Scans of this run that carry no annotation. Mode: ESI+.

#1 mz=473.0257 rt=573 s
* (114.0401, 9.80)
* (116.0517, 15.89)
* (117.0564, 8.50)
* (123.0857, 9.80)
* (129.9869, 7.76)
* (172.1143, 19.96)
* (173.1273, 10.91)
* (268.0124, 7.76)
* (471.1031, 100.00)
* (471.3281, 12.94)

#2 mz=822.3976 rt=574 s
* (160.9816, 38.57)
* (176.0274, 35.42)
* (202.9851, 35.42)
* (265.9641, 58.25)
* (386.2454, 40.15)
* (420.2689, 35.42)
* (596.2975, 95.23)
* (597.3033, 100.00)
* (804.5217, 36.21)
* (805.5257, 73.22)

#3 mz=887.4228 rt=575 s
* (226.9493, 16.82)
* (460.2232, 17.05)
* (515.2414, 16.82)
* (548.2762, 15.88)
* (575.2704, 16.36)
* (576.2614, 15.18)
* (822.5232, 100.00)
* (823.5302, 17.75)
* (827.5494, 36.68)
* (845.5054, 16.12)

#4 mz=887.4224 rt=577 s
* (487.2580, 37.29)
* (575.2631, 43.65)
* (593.2648, 47.19)
* (810.5298, 28.56)
* (822.5240, 100.00)
* (823.5345, 34.52)
* (827.5440, 53.53)
* (828.5458, 31.73)
* (845.5261, 34.52)
* (884.4882, 47.19)

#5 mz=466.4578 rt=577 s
* (129.9868, 58.41)
* (227.1984, 40.60)
* (295.1925, 42.58)
* (315.1589, 45.56)
* (352.1338, 43.57)
* (376.2128, 51.47)
* (449.2155, 48.53)
* (463.2720, 100.00)
* (463.3038, 94.05)
* (464.2833, 45.56)

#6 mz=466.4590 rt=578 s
* (213.1091, 62.38)
* (240.2683, 63.64)
* (243.2948, 59.77)
* (265.9637, 92.26)
* (272.1333, 59.77)
* (307.8610, 62.38)
* (399.2769, 87.05)
* (463.2990, 100.00)
* (463.7791, 87.05)
* (464.2760, 71.46)

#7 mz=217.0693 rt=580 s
* (45.9475, 75.93)
* (189.1161, 83.30)
* (191.0890, 77.78)
* (215.0865, 87.01)
* (215.1302, 100.00)

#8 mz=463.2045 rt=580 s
* (293.1006, 100.00)
* (327.1251, 100.00)
* (331.7269, 82.39)
* (347.1774, 80.45)
* (352.7956, 90.22)
* (373.2122, 96.12)
* (385.9842, 86.27)
* (410.7557, 84.33)
* (420.2074, 80.45)
* (460.4565, 86.27)

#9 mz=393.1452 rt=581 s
* (235.0894, 59.48)
* (254.1890, 58.14)
* (261.8482, 59.48)
* (319.1794, 66.22)
* (378.3278, 63.54)
* (378.3897, 54.07)
* (379.1101, 68.90)
* (391.1923, 100.00)
* (393.1410, 52.70)

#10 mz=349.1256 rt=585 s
* (129.0694, 45.77)
* (149.0372, 67.04)
* (216.9200, 50.00)
* (226.9464, 100.00)
* (272.3004, 59.58)
* (322.7192, 48.94)
* (331.2937, 63.86)
* (347.1644, 87.25)
* (347.2213, 71.27)
* (347.2806, 47.88)

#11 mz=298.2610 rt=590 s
* (133.0886, 59.79)
* (153.0877, 39.22)
* (177.1117, 100.00)
* (184.8860, 52.95)
* (215.0481, 52.95)
* (252.8924, 41.18)
* (275.9083, 55.87)
* (296.2875, 39.22)

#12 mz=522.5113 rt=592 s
* (166.0935, 51.10)
* (184.8914, 82.23)
* (252.8739, 81.10)
* (257.1006, 53.31)
* (288.0291, 57.78)
* (388.8518, 56.65)
* (390.8714, 55.52)
* (488.3257, 100.00)
* (489.3447, 57.78)
* (515.3882, 57.78)

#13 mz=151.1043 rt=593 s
* (94.0997, 12.24)
* (106.0722, 11.05)
* (107.0728, 14.03)
* (121.0817, 16.12)
* (122.0971, 16.71)
* (134.0618, 11.05)
* (134.0979, 63.30)
* (135.1048, 100.00)
* (136.1072, 25.07)
* (139.0970, 13.13)

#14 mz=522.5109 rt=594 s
* (156.9411, 50.94)
* (320.8614, 82.42)
* (385.2312, 87.98)
* (388.8496, 69.46)
* (417.2065, 49.08)
* (453.9871, 51.84)
* (488.3303, 62.07)
* (488.8225, 100.00)
* (519.2542, 61.12)
* (519.5898, 55.56)

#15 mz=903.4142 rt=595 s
* (226.9528, 13.91)
* (515.2458, 26.17)
* (516.2435, 17.68)
* (547.2722, 11.03)
* (575.2656, 86.58)
* (576.2687, 33.04)
* (593.2722, 12.03)
* (661.3040, 100.00)
* (662.3070, 53.61)
* (871.5377, 10.25)

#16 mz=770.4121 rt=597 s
* (226.9542, 100.00)
* (296.9910, 29.71)
* (306.9089, 33.14)
* (362.9331, 98.31)
* (498.9082, 49.69)
* (566.8870, 34.85)
* (634.8856, 54.27)
* (670.5033, 35.42)
* (699.8356, 30.29)
* (767.5266, 32.58)

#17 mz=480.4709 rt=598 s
* (127.1459, 55.67)
* (166.0909, 68.18)
* (191.1440, 64.75)
* (256.3097, 56.78)
* (264.0135, 63.64)
* (314.3868, 61.37)
* (477.2377, 100.00)
* (477.2787, 65.91)
* (478.4934, 71.56)
* (478.8313, 59.05)

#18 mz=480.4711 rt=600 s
* (228.2679, 100.00)
* (229.0926, 56.26)
* (256.3018, 55.02)
* (266.9744, 73.74)
* (311.2895, 61.28)
* (411.8901, 68.79)
* (441.2988, 55.02)
* (477.2284, 93.77)
* (478.4442, 60.01)
* (478.8883, 58.77)

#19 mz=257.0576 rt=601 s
* (97.1008, 80.71)
* (121.8525, 85.93)
* (141.8522, 93.00)
* (177.9157, 91.21)
* (188.0941, 100.00)
* (195.0880, 64.89)
* (206.1767, 64.89)
* (212.1315, 85.93)
* (215.8872, 68.43)
* (244.0159, 87.71)

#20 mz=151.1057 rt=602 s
* (62.0130, 9.66)
* (104.0468, 8.08)
* (111.0948, 8.26)
* (120.0828, 13.52)
* (122.0613, 9.13)
* (134.0943, 25.29)
* (135.1045, 100.00)
* (136.1047, 14.05)
* (137.1115, 9.66)
* (149.1071, 7.90)

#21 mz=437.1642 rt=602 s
* (162.9946, 52.32)
* (214.2528, 60.45)
* (217.9243, 52.32)
* (226.9531, 52.32)
* (246.0378, 60.45)
* (301.2178, 58.14)
* (351.1570, 52.32)
* (353.7499, 54.63)
* (372.1908, 62.77)
* (434.2795, 100.00)

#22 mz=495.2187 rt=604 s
* (156.9657, 19.75)
* (158.9637, 59.28)
* (208.0981, 17.33)
* (226.9514, 100.00)
* (261.1366, 23.79)
* (369.1704, 20.56)
* (454.7751, 20.16)
* (455.2166, 17.74)
* (492.5462, 31.46)
* (493.2081, 18.14)

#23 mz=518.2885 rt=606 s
* (249.0651, 29.61)
* (305.1318, 59.23)
* (332.9202, 19.13)
* (361.1913, 41.87)
* (362.1931, 39.36)
* (451.3776, 32.50)
* (459.2981, 20.58)
* (473.3141, 100.00)
* (474.3168, 33.57)
* (485.7891, 22.02)

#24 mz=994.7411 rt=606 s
* (226.9513, 11.37)
* (301.1516, 9.66)
* (430.9137, 10.59)
* (475.1582, 7.48)
* (522.5952, 100.00)
* (523.5983, 35.52)
* (524.5967, 14.79)
* (525.3890, 7.32)
* (662.8201, 7.01)
* (991.6326, 9.81)

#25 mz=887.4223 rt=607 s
* (362.9266, 65.71)
* (413.2596, 80.72)
* (451.3768, 48.56)
* (495.2991, 100.00)
* (497.2923, 48.56)
* (575.2623, 54.28)
* (827.5497, 91.40)
* (828.5549, 57.85)
* (829.5494, 69.98)
* (884.5363, 57.85)

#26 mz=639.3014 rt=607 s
* (122.0920, 48.81)
* (164.9183, 63.09)
* (171.0571, 60.72)
* (202.9827, 58.35)
* (247.2064, 58.35)
* (269.0725, 52.37)
* (283.2529, 63.09)
* (298.9696, 58.35)
* (570.3100, 67.88)
* (636.4547, 100.00)

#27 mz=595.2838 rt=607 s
* (122.0983, 70.07)
* (129.9847, 43.92)
* (141.0496, 46.73)
* (155.0271, 44.85)
* (158.9640, 59.81)
* (186.0904, 44.85)
* (252.8866, 46.73)
* (389.8687, 48.58)
* (456.8507, 44.85)
* (525.2818, 100.00)

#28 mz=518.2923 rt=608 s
* (111.0422, 20.81)
* (134.9990, 21.72)
* (158.9695, 22.62)
* (199.0999, 18.55)
* (309.1896, 19.01)
* (451.3781, 100.00)
* (452.3766, 75.59)
* (473.3224, 24.44)
* (503.2943, 22.62)
* (515.2978, 22.17)

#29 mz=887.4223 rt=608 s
* (226.9516, 38.07)
* (243.9751, 29.95)
* (430.9160, 33.51)
* (462.1773, 35.01)
* (518.2653, 40.10)
* (754.8231, 28.93)
* (811.5406, 66.51)
* (816.5039, 48.24)
* (827.5444, 100.00)
* (885.5397, 31.48)

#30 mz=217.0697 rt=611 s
* (171.1011, 84.40)
* (215.0830, 100.00)

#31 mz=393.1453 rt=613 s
* (149.0786, 53.43)
* (158.9636, 100.00)
* (220.9338, 52.06)
* (241.2008, 60.29)
* (325.0656, 78.10)
* (327.9316, 71.24)
* (347.2365, 52.06)
* (353.2141, 52.06)
* (373.2350, 60.29)
* (391.2008, 68.50)

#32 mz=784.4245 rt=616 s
* (158.9598, 31.30)
* (226.9524, 100.00)
* (368.8839, 30.44)
* (430.9232, 44.35)
* (498.9042, 35.66)
* (608.5219, 83.50)
* (766.4647, 24.78)
* (780.4896, 26.52)
* (781.4997, 26.96)
* (782.4902, 32.62)

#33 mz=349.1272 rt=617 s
* (158.9669, 75.90)
* (158.9895, 86.22)
* (227.1657, 62.08)
* (264.8291, 60.35)
* (303.1513, 100.00)
* (305.2200, 84.49)
* (307.2574, 86.22)
* (318.1633, 77.56)
* (347.1659, 94.81)

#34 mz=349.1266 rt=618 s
* (142.1223, 74.98)
* (145.9654, 92.87)
* (147.0929, 82.18)
* (151.0951, 80.36)
* (181.1205, 78.61)
* (233.1163, 91.12)
* (284.9938, 71.42)
* (288.1979, 71.42)
* (321.1201, 83.93)
* (347.1353, 100.00)

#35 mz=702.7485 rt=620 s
* (158.9639, 40.97)
* (217.9706, 11.68)
* (226.9514, 100.00)
* (227.9540, 14.44)
* (362.9234, 47.56)
* (429.0071, 11.46)
* (430.9152, 79.39)
* (498.8949, 20.17)
* (566.8799, 13.38)
* (640.8095, 12.52)

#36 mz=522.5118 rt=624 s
* (184.8943, 29.82)
* (254.2873, 32.16)
* (270.3138, 100.00)
* (318.8773, 33.91)
* (320.8652, 29.23)
* (388.8506, 95.28)
* (456.8365, 41.50)
* (492.3031, 57.89)
* (519.3240, 52.03)
* (520.5778, 30.98)

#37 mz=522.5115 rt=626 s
* (155.0670, 45.36)
* (184.8878, 96.11)
* (226.9528, 52.29)
* (248.1275, 43.07)
* (270.3164, 52.29)
* (318.9132, 43.84)
* (388.8487, 58.42)
* (455.3113, 58.42)
* (503.3001, 50.00)
* (520.5830, 100.00)

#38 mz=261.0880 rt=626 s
* (185.0659, 47.01)
* (187.0557, 33.33)
* (242.2719, 29.92)
* (259.1157, 100.00)
* (259.2145, 35.89)
* (259.2797, 59.84)

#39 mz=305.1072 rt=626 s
* (162.9133, 43.35)
* (184.8683, 35.02)
* (187.2408, 33.33)
* (219.9946, 40.01)
* (235.1264, 36.67)
* (238.9042, 57.51)
* (242.1604, 39.19)
* (262.8672, 37.50)
* (303.1008, 100.00)
* (303.1405, 37.50)

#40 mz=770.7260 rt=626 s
* (158.9673, 43.73)
* (226.9522, 100.00)
* (227.9562, 17.20)
* (388.8600, 22.94)
* (430.9151, 32.62)
* (431.9195, 18.64)
* (498.8994, 55.91)
* (566.8878, 50.88)
* (634.8839, 39.06)
* (767.5298, 26.51)

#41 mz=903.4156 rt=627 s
* (158.9624, 28.83)
* (226.9508, 100.00)
* (362.9244, 39.46)
* (519.2485, 30.16)
* (520.2423, 60.32)
* (575.2629, 41.01)
* (576.2676, 35.47)
* (606.2858, 51.23)
* (607.2881, 31.71)
* (661.3009, 60.54)

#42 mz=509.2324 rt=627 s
* (170.0642, 24.18)
* (226.9508, 44.10)
* (318.7955, 38.41)
* (339.6832, 23.71)
* (439.1623, 24.66)
* (441.2866, 36.51)
* (444.8736, 27.50)
* (453.7903, 31.29)
* (507.2197, 24.18)
* (507.3313, 100.00)

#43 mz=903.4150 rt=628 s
* (226.9514, 73.53)
* (519.2388, 43.68)
* (520.2455, 49.29)
* (521.2476, 38.25)
* (575.2651, 48.69)
* (606.2841, 73.10)
* (661.3010, 100.00)
* (662.3051, 30.25)
* (702.8726, 34.46)
* (901.5438, 30.66)

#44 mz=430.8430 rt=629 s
* (129.9914, 8.23)
* (140.0774, 7.62)
* (197.9725, 7.47)
* (226.9526, 100.00)
* (259.2076, 7.47)
* (307.1840, 8.39)
* (311.3032, 7.47)
* (415.2530, 8.23)
* (429.2523, 11.89)
* (429.3149, 22.11)

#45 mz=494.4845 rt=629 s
* (59.0664, 40.02)
* (226.9488, 100.00)
* (260.1120, 40.75)
* (304.9766, 42.25)
* (336.8098, 43.72)
* (338.3383, 45.20)
* (362.9258, 62.25)
* (427.2756, 49.65)
* (437.2316, 37.80)
* (492.5526, 63.74)

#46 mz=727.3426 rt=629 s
* (158.9610, 100.00)
* (226.9527, 82.47)
* (246.9872, 49.50)
* (252.8783, 79.40)
* (256.9669, 50.53)
* (324.0152, 52.60)
* (456.8383, 75.27)
* (524.8190, 73.20)
* (712.4796, 54.63)
* (725.5099, 51.56)

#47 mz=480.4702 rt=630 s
* (157.0855, 16.94)
* (158.9697, 18.05)
* (226.9508, 15.83)
* (256.2987, 23.60)
* (272.9612, 17.78)
* (279.2808, 16.94)
* (399.2610, 16.10)
* (441.2946, 100.00)
* (442.2997, 19.99)
* (478.3044, 21.65)

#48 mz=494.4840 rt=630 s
* (184.0678, 29.01)
* (226.9524, 100.00)
* (242.2808, 30.86)
* (307.1735, 32.10)
* (406.1541, 31.49)
* (427.2842, 37.65)
* (471.8085, 37.04)
* (472.6758, 29.01)
* (492.2940, 29.01)
* (492.5471, 32.10)

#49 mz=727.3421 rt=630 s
* (158.9627, 77.00)
* (227.9551, 55.99)
* (252.8794, 63.00)
* (320.8632, 100.00)
* (321.8657, 55.02)
* (456.8380, 68.02)
* (592.8208, 65.99)
* (657.3643, 61.01)
* (725.4070, 91.98)
* (725.7253, 63.00)

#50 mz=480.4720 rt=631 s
* (155.0663, 15.49)
* (165.0905, 15.49)
* (209.0463, 17.65)
* (218.9294, 15.79)
* (228.1620, 16.10)
* (228.2673, 16.41)
* (344.7925, 15.18)
* (439.2763, 24.46)
* (441.2961, 100.00)
* (442.2977, 22.60)

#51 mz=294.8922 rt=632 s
* (64.0605, 8.56)
* (102.0946, 9.53)
* (156.9904, 8.40)
* (158.0270, 9.37)
* (158.9635, 37.96)
* (160.1325, 22.78)
* (161.1318, 15.67)
* (215.8893, 7.59)
* (226.9492, 100.00)
* (293.2431, 11.31)

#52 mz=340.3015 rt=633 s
* (173.0250, 41.43)
* (203.1751, 52.25)
* (209.8817, 47.75)
* (270.3302, 38.73)
* (270.9836, 40.54)
* (299.0000, 48.64)
* (322.3153, 36.04)
* (333.7119, 37.84)
* (338.2672, 43.25)
* (338.3444, 100.00)

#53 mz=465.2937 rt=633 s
* (158.9628, 33.81)
* (200.1061, 26.76)
* (226.9566, 23.01)
* (242.9314, 24.42)
* (375.2250, 23.47)
* (427.2931, 28.17)
* (463.1776, 24.42)
* (463.2827, 100.00)
* (463.4997, 29.11)
* (463.7791, 68.06)

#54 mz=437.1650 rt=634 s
* (170.9999, 45.38)
* (184.8904, 59.25)
* (252.8708, 44.44)
* (320.8582, 100.00)
* (388.8546, 45.38)
* (393.2160, 41.65)
* (404.8279, 44.44)
* (434.2867, 72.22)
* (434.3460, 44.44)
* (435.3045, 80.56)

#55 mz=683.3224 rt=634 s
* (226.9520, 100.00)
* (270.9725, 36.47)
* (315.1461, 30.58)
* (365.8213, 29.98)
* (369.7983, 35.28)
* (396.1814, 29.98)
* (613.3392, 38.23)
* (614.3434, 37.05)
* (681.4097, 40.59)
* (681.4573, 33.52)

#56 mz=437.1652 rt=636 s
* (178.1625, 74.12)
* (180.0642, 86.20)
* (184.8876, 100.00)
* (222.1218, 68.94)
* (241.0682, 74.12)
* (261.2400, 68.94)
* (305.1575, 72.41)
* (322.8629, 67.22)
* (372.2365, 63.76)
* (434.2786, 79.27)

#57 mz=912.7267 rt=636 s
* (226.9541, 17.85)
* (265.9591, 9.11)
* (441.3004, 7.45)
* (463.7836, 7.06)
* (480.5577, 8.47)
* (494.5637, 100.00)
* (495.5673, 45.31)
* (496.5716, 25.54)
* (497.5698, 10.40)
* (909.6425, 7.57)

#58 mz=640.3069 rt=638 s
* (185.0818, 36.15)
* (219.1036, 39.21)
* (283.2613, 100.00)
* (284.3020, 37.68)
* (313.1635, 39.21)
* (330.7560, 39.21)
* (369.9014, 43.84)
* (381.3105, 39.99)
* (431.9228, 43.06)
* (638.5031, 39.21)

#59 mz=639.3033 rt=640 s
* (158.9644, 68.09)
* (226.9500, 100.00)
* (228.9581, 66.68)
* (243.1149, 69.45)
* (283.2619, 97.24)
* (441.3015, 72.21)
* (502.2885, 69.45)
* (537.7919, 72.21)
* (570.3154, 80.55)
* (612.8298, 81.96)

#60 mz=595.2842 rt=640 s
* (158.9644, 79.53)
* (173.0788, 54.53)
* (226.9472, 64.77)
* (252.8779, 53.40)
* (347.1675, 60.19)
* (362.9301, 61.33)
* (430.9143, 59.06)
* (473.0049, 56.80)
* (501.1384, 57.93)
* (525.2833, 100.00)

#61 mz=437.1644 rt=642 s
* (127.1460, 52.09)
* (173.0803, 61.68)
* (184.8877, 100.00)
* (242.2871, 42.55)
* (252.8721, 44.67)
* (276.1138, 41.48)
* (299.0866, 45.74)
* (320.8644, 52.09)
* (388.8594, 45.74)
* (434.2841, 45.74)

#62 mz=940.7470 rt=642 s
* (158.9609, 9.33)
* (226.9518, 32.01)
* (265.9604, 8.97)
* (398.8398, 6.73)
* (430.9160, 6.85)
* (498.8938, 6.85)
* (522.5941, 100.00)
* (523.5997, 30.93)
* (524.5967, 8.62)
* (566.8860, 6.85)

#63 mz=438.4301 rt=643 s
* (151.1147, 83.83)
* (186.2208, 75.79)
* (197.1922, 83.83)
* (209.0440, 75.79)
* (248.8895, 77.38)
* (254.1446, 74.16)
* (284.8125, 74.16)
* (369.0792, 100.00)
* (371.1774, 80.61)
* (396.0349, 95.14)

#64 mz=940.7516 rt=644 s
* (158.9685, 23.57)
* (226.9507, 56.05)
* (232.9097, 9.77)
* (243.1243, 11.04)
* (265.9594, 11.25)
* (522.5943, 100.00)
* (523.6005, 41.41)
* (524.6059, 30.15)
* (636.3219, 11.25)
* (808.8662, 10.19)

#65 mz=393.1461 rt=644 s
* (158.9634, 67.23)
* (226.9497, 65.58)
* (269.0729, 75.44)
* (329.1481, 67.23)
* (346.7925, 67.23)
* (356.1873, 73.78)
* (390.1956, 100.00)
* (391.1711, 65.58)
* (391.2026, 73.78)
* (391.2558, 83.60)

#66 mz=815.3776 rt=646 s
* (226.9513, 100.00)
* (270.9771, 35.73)
* (311.7357, 45.25)
* (317.9081, 37.32)
* (327.9394, 35.73)
* (362.9297, 36.52)
* (388.8573, 71.47)
* (394.2471, 37.32)
* (401.9504, 36.52)
* (430.9066, 34.92)

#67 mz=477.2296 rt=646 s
* (137.1325, 53.75)
* (171.0182, 52.50)
* (184.8872, 55.01)
* (209.0385, 57.51)
* (270.9760, 55.01)
* (347.2185, 73.77)
* (407.1112, 60.01)
* (474.2182, 60.01)
* (474.3468, 100.00)
* (475.4468, 77.48)

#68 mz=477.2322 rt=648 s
* (225.2351, 48.54)
* (226.9515, 43.70)
* (228.2738, 44.65)
* (311.2892, 46.61)
* (339.9803, 45.63)
* (401.0886, 42.72)
* (441.8146, 43.70)
* (446.2851, 45.63)
* (475.2896, 42.72)
* (477.2291, 100.00)

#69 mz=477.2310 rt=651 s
* (127.1526, 61.72)
* (177.1278, 58.01)
* (207.0201, 64.21)
* (434.3290, 62.94)
* (441.2831, 59.28)
* (459.2754, 56.79)
* (460.2972, 70.36)
* (475.3535, 100.00)
* (475.5010, 96.29)
* (477.2369, 72.85)

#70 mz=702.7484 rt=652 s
* (158.9653, 32.01)
* (158.9869, 17.81)
* (226.9516, 100.00)
* (362.9244, 67.82)
* (430.9138, 86.67)
* (431.9177, 14.93)
* (498.9044, 42.63)
* (566.8875, 20.86)
* (699.3859, 15.65)
* (700.6292, 19.60)

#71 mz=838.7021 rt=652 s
* (158.9670, 13.37)
* (226.9514, 100.00)
* (362.9269, 31.79)
* (430.9128, 17.05)
* (498.8965, 19.38)
* (566.8868, 36.62)
* (634.8750, 17.25)
* (702.8651, 12.60)
* (770.8468, 11.43)
* (773.4977, 12.02)

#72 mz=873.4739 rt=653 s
* (226.9504, 45.87)
* (438.5056, 26.86)
* (439.4981, 14.90)
* (441.2953, 100.00)
* (442.3017, 18.24)
* (455.2495, 14.51)
* (455.3152, 41.77)
* (469.9174, 17.05)
* (473.3297, 15.30)
* (498.8948, 16.66)

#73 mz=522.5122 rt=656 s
* (142.9382, 30.71)
* (184.8903, 24.38)
* (270.3155, 32.92)
* (320.8646, 56.99)
* (455.3141, 100.00)
* (456.3155, 31.02)
* (456.8329, 22.79)
* (503.3029, 39.56)
* (520.3265, 30.38)
* (520.5808, 35.13)

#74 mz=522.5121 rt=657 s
* (184.8914, 26.00)
* (250.8868, 23.79)
* (288.9277, 22.91)
* (355.0002, 25.12)
* (372.7427, 22.91)
* (455.3078, 100.00)
* (456.3189, 33.93)
* (490.9785, 22.03)
* (519.3538, 33.48)
* (519.5613, 23.36)

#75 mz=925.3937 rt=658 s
* (226.9554, 11.48)
* (494.5646, 100.00)
* (495.5669, 39.06)
* (496.5774, 5.74)
* (539.2350, 4.32)
* (551.2451, 4.10)
* (552.2467, 6.09)
* (570.2433, 4.19)
* (907.5370, 7.60)
* (922.0109, 5.35)

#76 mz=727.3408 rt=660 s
* (226.9541, 71.42)
* (292.9570, 30.44)
* (294.9392, 27.93)
* (320.8621, 48.44)
* (372.9925, 35.39)
* (592.8151, 100.00)
* (657.3632, 45.34)
* (723.4733, 34.15)
* (725.4568, 35.39)
* (725.5278, 45.34)

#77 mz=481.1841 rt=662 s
* (127.1484, 21.03)
* (150.0281, 18.45)
* (158.9596, 19.74)
* (166.0860, 21.88)
* (197.0834, 22.74)
* (242.2874, 19.74)
* (268.0878, 21.03)
* (275.1625, 20.17)
* (441.2978, 100.00)
* (442.3012, 33.47)

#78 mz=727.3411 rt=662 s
* (226.9518, 100.00)
* (252.8804, 39.21)
* (295.2582, 32.68)
* (297.2072, 50.32)
* (495.5607, 33.99)
* (496.9423, 30.72)
* (624.8262, 35.29)
* (658.3787, 34.63)
* (686.4267, 50.96)
* (725.4334, 47.07)

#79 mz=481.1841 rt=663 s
* (255.2973, 38.48)
* (256.3000, 41.88)
* (268.0990, 38.48)
* (289.6963, 55.59)
* (293.2128, 38.48)
* (336.8645, 44.44)
* (362.9185, 47.04)
* (441.2996, 100.00)
* (442.2975, 59.85)
* (479.2668, 60.72)

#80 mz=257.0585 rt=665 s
* (163.0726, 46.00)
* (163.1031, 39.02)
* (180.1758, 51.01)
* (214.1383, 41.02)
* (229.1490, 54.03)
* (235.1894, 56.03)
* (239.2450, 47.02)
* (255.0869, 45.02)
* (255.1292, 79.03)
* (255.1919, 100.00)

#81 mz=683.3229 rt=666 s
* (226.9470, 100.00)
* (265.9581, 34.24)
* (315.1027, 30.98)
* (379.9153, 34.78)
* (498.8897, 39.12)
* (598.3205, 34.78)
* (679.3989, 29.34)
* (679.4942, 40.76)
* (679.5856, 29.90)
* (681.3843, 30.44)

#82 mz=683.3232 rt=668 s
* (158.9669, 34.96)
* (175.0414, 39.03)
* (226.9555, 71.54)
* (239.9659, 40.65)
* (253.1743, 37.39)
* (432.3651, 37.39)
* (613.3380, 100.00)
* (619.4041, 37.39)
* (680.4352, 44.70)
* (681.4196, 64.21)

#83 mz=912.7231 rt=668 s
* (200.9545, 6.60)
* (265.9671, 9.99)
* (352.9072, 6.79)
* (430.9175, 6.11)
* (494.5656, 100.00)
* (494.8580, 6.70)
* (495.5677, 38.31)
* (496.5672, 12.32)
* (534.2619, 6.30)
* (909.5400, 8.34)

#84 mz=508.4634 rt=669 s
* (256.2610, 100.00)
* (284.2916, 73.73)
* (306.9012, 52.51)
* (315.1879, 65.67)
* (438.2587, 67.68)
* (441.2972, 86.84)
* (469.3433, 66.65)
* (482.2990, 55.55)
* (505.7728, 56.58)
* (506.5309, 70.68)

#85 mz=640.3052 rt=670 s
* (199.0883, 20.90)
* (226.9493, 43.45)
* (283.2660, 100.00)
* (448.9243, 23.76)
* (504.9899, 20.49)
* (554.3000, 30.31)
* (569.3104, 32.78)
* (570.3240, 30.31)
* (637.3967, 25.82)
* (638.6033, 22.94)

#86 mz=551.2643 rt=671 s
* (129.9961, 11.61)
* (265.9607, 20.70)
* (481.2640, 14.89)
* (482.2647, 17.61)
* (497.2816, 100.00)
* (498.2821, 40.04)
* (508.5493, 20.89)
* (509.5453, 12.77)
* (549.3707, 18.57)
* (549.4736, 14.13)

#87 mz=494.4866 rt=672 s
* (226.9519, 75.03)
* (242.2840, 77.49)
* (270.3163, 100.00)
* (362.9285, 47.39)
* (455.3128, 50.33)

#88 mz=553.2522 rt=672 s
* (226.9512, 9.33)
* (441.2118, 8.15)
* (469.9413, 9.20)
* (497.2783, 100.00)
* (498.2833, 38.89)
* (508.5482, 14.06)
* (509.5453, 9.20)
* (550.6212, 15.77)
* (551.3525, 54.79)
* (551.6219, 14.20)

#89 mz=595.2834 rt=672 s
* (158.9662, 21.76)
* (259.1149, 12.95)
* (283.2657, 12.95)
* (362.9312, 19.95)
* (366.4116, 17.36)
* (462.8026, 13.22)
* (492.5221, 13.22)
* (497.2816, 100.00)
* (498.2799, 23.58)
* (525.2942, 32.12)

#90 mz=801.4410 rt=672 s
* (158.9642, 37.67)
* (226.9515, 100.00)
* (227.9613, 24.65)
* (362.9255, 57.65)
* (430.9109, 32.54)
* (431.9314, 33.02)
* (498.8924, 30.70)
* (500.9026, 31.63)
* (566.8892, 33.96)
* (797.6194, 25.57)

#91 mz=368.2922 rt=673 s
* (101.0636, 6.60)
* (254.8995, 7.58)
* (282.3142, 100.00)
* (283.3201, 22.50)
* (308.3333, 9.05)
* (324.3225, 11.86)
* (324.3476, 6.85)
* (326.1637, 7.09)
* (326.3444, 24.94)
* (327.3381, 8.92)

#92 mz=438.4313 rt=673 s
* (186.8916, 66.68)
* (214.2548, 63.63)
* (252.9744, 86.33)
* (265.9695, 66.68)
* (270.3201, 68.19)
* (283.0845, 68.19)
* (315.1522, 69.69)
* (331.1752, 83.32)
* (371.1674, 100.00)
* (435.2950, 77.30)

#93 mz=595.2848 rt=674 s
* (133.0632, 60.24)
* (184.8904, 89.76)
* (226.9499, 100.00)
* (254.2891, 63.62)
* (497.2726, 97.71)
* (525.2899, 97.71)
* (526.2867, 84.10)
* (526.2939, 79.52)
* (559.3901, 63.62)
* (592.2859, 59.10)

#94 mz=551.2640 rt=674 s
* (141.1367, 38.96)
* (250.0801, 32.48)
* (265.9663, 35.09)
* (283.9457, 35.72)
* (351.0893, 33.79)
* (455.7596, 34.42)
* (508.5410, 100.00)
* (509.5416, 42.22)
* (548.3490, 48.70)
* (549.5903, 51.30)

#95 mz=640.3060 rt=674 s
* (226.9576, 52.42)
* (283.2620, 48.53)
* (333.1774, 56.30)
* (371.1609, 48.53)
* (372.9574, 52.42)
* (386.2529, 54.35)
* (552.3285, 48.53)
* (569.3110, 100.00)
* (575.3985, 58.23)
* (638.6701, 67.93)

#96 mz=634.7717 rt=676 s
* (158.9621, 71.00)
* (197.9896, 14.51)
* (226.9511, 91.80)
* (294.9388, 22.69)
* (362.9275, 100.00)
* (430.9179, 92.09)
* (498.8986, 22.17)
* (561.0211, 16.36)
* (569.3151, 28.49)
* (570.3154, 17.15)

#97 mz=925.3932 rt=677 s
* (158.9733, 11.52)
* (226.9518, 23.54)
* (362.9249, 12.19)
* (430.9097, 9.68)
* (494.5647, 100.00)
* (495.5674, 44.07)
* (838.8156, 9.68)
* (921.9938, 15.20)
* (923.0119, 11.02)
* (923.5217, 12.19)

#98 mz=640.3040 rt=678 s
* (162.9987, 50.49)
* (184.1157, 50.49)
* (226.9536, 100.00)
* (269.9632, 43.81)
* (371.1681, 48.58)
* (377.1851, 45.73)
* (571.3233, 45.73)
* (625.8330, 44.75)
* (637.3561, 75.26)
* (637.5323, 52.40)

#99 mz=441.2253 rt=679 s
* (226.9364, 5.60)
* (270.9881, 6.81)
* (315.1136, 5.96)
* (323.8640, 5.72)
* (351.6928, 5.72)
* (361.1797, 6.09)
* (438.2346, 14.60)
* (438.5026, 100.00)
* (439.2346, 12.77)
* (439.5043, 90.64)

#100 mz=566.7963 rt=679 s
* (90.9773, 12.08)
* (158.9636, 19.19)
* (226.9501, 100.00)
* (242.9839, 14.70)
* (294.9358, 45.26)
* (362.9255, 47.88)
* (363.9271, 17.30)
* (374.2654, 16.35)
* (430.9107, 47.17)
* (564.3422, 17.07)

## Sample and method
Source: Cyanobacteria
Instrument: maXis
Preparation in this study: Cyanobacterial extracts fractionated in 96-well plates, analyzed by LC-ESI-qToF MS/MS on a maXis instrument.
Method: LC-ESI-qToF MS/MS, maXis
Title: Cyanobacteria
